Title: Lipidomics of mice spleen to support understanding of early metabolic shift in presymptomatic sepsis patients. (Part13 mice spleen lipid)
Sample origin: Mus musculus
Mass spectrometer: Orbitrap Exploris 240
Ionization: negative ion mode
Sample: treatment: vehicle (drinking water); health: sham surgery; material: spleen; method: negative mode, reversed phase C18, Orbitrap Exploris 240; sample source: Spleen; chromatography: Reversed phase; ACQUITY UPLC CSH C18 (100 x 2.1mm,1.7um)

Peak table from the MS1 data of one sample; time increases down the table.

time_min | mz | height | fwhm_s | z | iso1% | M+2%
12.05 | 871.615 | 1.1e5 | 12 | 1 | 41 | -
12.07 | 803.628 | 7.0e5 | 13 | 1 | 52 | 15
12.07 | 702.544 | 2.3e5 | 16 | 1 | 47 | -
12.07 | 1001.171 | 1.9e5 | 11 | - | - | -
12.09 | 1081.189 | 4.2e5 | 12 | 1 | 53 | 31
12.09 | 894.156 | 1.4e5 | 11 | - | - | -
12.09 | 895.154 | 1.2e5 | 12 | - | - | -
12.11 | 1028.191 | 2.9e5 | 8 | 1 | 85 | 92
12.12 | 1079.188 | 4.3e5 | 11 | 1 | 100 | -
12.12 | 1102.087 | 2.5e5 | 11 | 1 | 69 | -
12.12 | 1003.170 | 2.4e5 | 11 | 1 | 75 | 45
12.12 | 1002.172 | 2.0e5 | 10 | - | - | -
12.12 | 1138.064 | 1.9e5 | 11 | 1 | 74 | 60
12.12 | 893.155 | 1.7e5 | 11 | - | - | -
12.12 | 1092.059 | 1.4e5 | 11 | - | - | -
12.13 | 1011.200 | 7.7e5 | 11 | 1 | 94 | 88
12.13 | 1100.089 | 2.1e5 | 11 | 1 | 102 | -
12.13 | 726.544 | 1.9e5 | 23 | 1 | 45 | -
12.14 | 965.194 | 2.4e5 | 14 | 1 | 87 | 81
12.14 | 1127.169 | 2.3e5 | 11 | 1 | 101 | 99
12.14 | 780.554 | 1.8e5 | 12 | 1 | 49 | -
12.14 | 1136.065 | 1.5e5 | 11 | 1 | 75 | -
12.14 | 1090.060 | 1.1e5 | 9 | 1 | 98 | -
12.15 | 1130.169 | 1.4e5 | 9 | 1 | 52 | 29
12.15 | 1093.060 | 1.3e5 | 11 | 1 | 72 | 52
12.16 | 968.191 | 1.2e5 | 20 | - | - | -
12.21 | 874.578 | 1.7e5 | 13 | 1 | 52 | 19
12.23 | 1025.162 | 5.2e5 | 13 | 1 | 91 | 92
12.24 | 204.974 | 1.3e5 | 143 | - | - | -
12.26 | 1029.157 | 1.6e5 | 9 | 1 | 47 | -
12.45 | 215.868 | 3.8e5 | 114 | - | - | -
12.45 | 217.866 | 3.0e5 | 68 | - | - | -
12.45 | 229.921 | 2.9e5 | 114 | - | - | -
12.45 | 261.892 | 2.5e5 | 150 | - | - | -
12.45 | 352.853 | 2.3e5 | 3 | - | - | -
12.45 | 231.918 | 2.1e5 | 25 | - | - | -
12.45 | 231.931 | 2.0e5 | 4 | - | - | -
12.45 | 313.968 | 1.8e5 | 4 | - | - | -
12.45 | 229.874 | 1.8e5 | 33 | - | - | -
12.45 | 263.889 | 1.7e5 | 149 | - | - | -
12.45 | 271.921 | 1.2e5 | 10 | - | - | -
12.45 | 726.325 | 9.9e4 | 11 | 1 | 41 | 95
12.46 | 249.978 | 5.6e5 | 3 | - | - | -
12.46 | 239.949 | 4.4e5 | 3 | - | - | -
12.46 | 225.897 | 4.2e5 | 3 | - | - | -
12.46 | 303.939 | 1.7e5 | 122 | - | - | -
12.46 | 227.894 | 1.6e5 | 3 | - | - | -
12.46 | 241.946 | 1.5e5 | 3 | - | - | -
12.46 | 307.936 | 1.2e5 | 3 | - | - | -
12.46 | 205.988 | 1.1e5 | 3 | - | - | -
12.46 | 239.903 | 1.1e5 | 18 | - | - | -
12.50 | 1065.189 | 2.7e5 | 9 | 1 | 92 | -
12.50 | 1059.156 | 1.9e5 | 10 | 1 | 51 | -
12.50 | 352.853 | 1.9e5 | 3 | - | - | -
12.50 | 1068.201 | 1.3e5 | 9 | - | - | -
12.51 | 727.547 | 1.6e5 | 14 | 1 | 43 | -
12.53 | 1036.096 | 5.0e5 | 12 | - | - | -
12.53 | 341.049 | 2.8e5 | 154 | - | - | -
12.53 | 1050.121 | 2.7e5 | 12 | - | - | -
12.53 | 1069.131 | 1.0e5 | 12 | - | - | -
12.54 | 845.630 | 1.0e5 | 11 | - | - | -
12.55 | 1064.188 | 2.3e5 | 9 | - | - | -
12.55 | 502.859 | 1.2e5 | 39 | - | - | -
12.56 | 752.559 | 6.7e5 | 13 | 1 | 49 | 13
12.56 | 726.544 | 3.3e5 | 12 | - | - | -
12.56 | 1142.140 | 1.2e5 | 13 | - | - | -
12.57 | 1054.156 | 8.2e5 | 12 | 1 | 80 | 108
12.57 | 1038.093 | 3.6e5 | 12 | 1 | 64 | 42
12.57 | 1025.161 | 3.4e5 | 10 | - | - | -
12.57 | 1034.097 | 3.3e5 | 12 | 1 | 84 | -
12.57 | 923.646 | 2.6e5 | 13 | 1 | 54 | 16
12.57 | 900.594 | 1.6e5 | 23 | - | - | -
12.57 | 985.617 | 1.5e5 | 12 | 1 | 76 | 26
12.57 | 1140.155 | 1.3e5 | 10 | - | - | -
12.57 | 1051.118 | 1.2e5 | 10 | - | - | -
12.57 | 1162.053 | 1.2e5 | 11 | 1 | 74 | 59
12.57 | 1106.139 | 1.1e5 | 9 | 1 | 67 | 41
12.58 | 1037.096 | 3.3e5 | 14 | - | - | -
12.58 | 1096.106 | 1.0e5 | 12 | - | - | -
12.58 | 1104.136 | 1.0e5 | 10 | 1 | 88 | -
12.59 | 1026.162 | 4.0e5 | 10 | 1 | 84 | 53
12.59 | 1007.235 | 1.6e5 | 12 | 1 | 89 | 89
12.59 | 1143.137 | 1.3e5 | 11 | 1 | 51 | -
12.60 | 1141.144 | 1.5e5 | 12 | - | - | -
12.60 | 1139.153 | 1.4e5 | 12 | - | - | -
12.60 | 434.872 | 1.2e5 | 156 | - | - | -
12.61 | 829.644 | 1.6e5 | 14 | 1 | 58 | -
12.70 | 778.575 | 1.8e5 | 14 | 1 | 60 | -
12.71 | 1053.171 | 1.1e5 | 11 | - | - | -
12.75 | 1092.058 | 4.6e5 | 12 | 1 | 80 | 66
12.77 | 1101.089 | 6.7e5 | 12 | - | - | -
12.78 | 570.846 | 1.2e5 | 198 | - | - | -
12.79 | 1083.170 | 6.7e5 | 12 | 1 | 63 | 28
12.79 | 1029.192 | 4.8e5 | 11 | - | - | -
12.79 | 1032.188 | 1.8e5 | 11 | - | - | -
12.79 | 1024.178 | 1.3e5 | 12 | - | - | -
12.79 | 1106.083 | 1.1e5 | 11 | - | - | -
12.80 | 1001.171 | 6.9e5 | 12 | 1 | 91 | -
12.80 | 1090.060 | 3.3e5 | 12 | 1 | 104 | -
12.81 | 796.576 | 3.9e5 | 13 | - | - | -
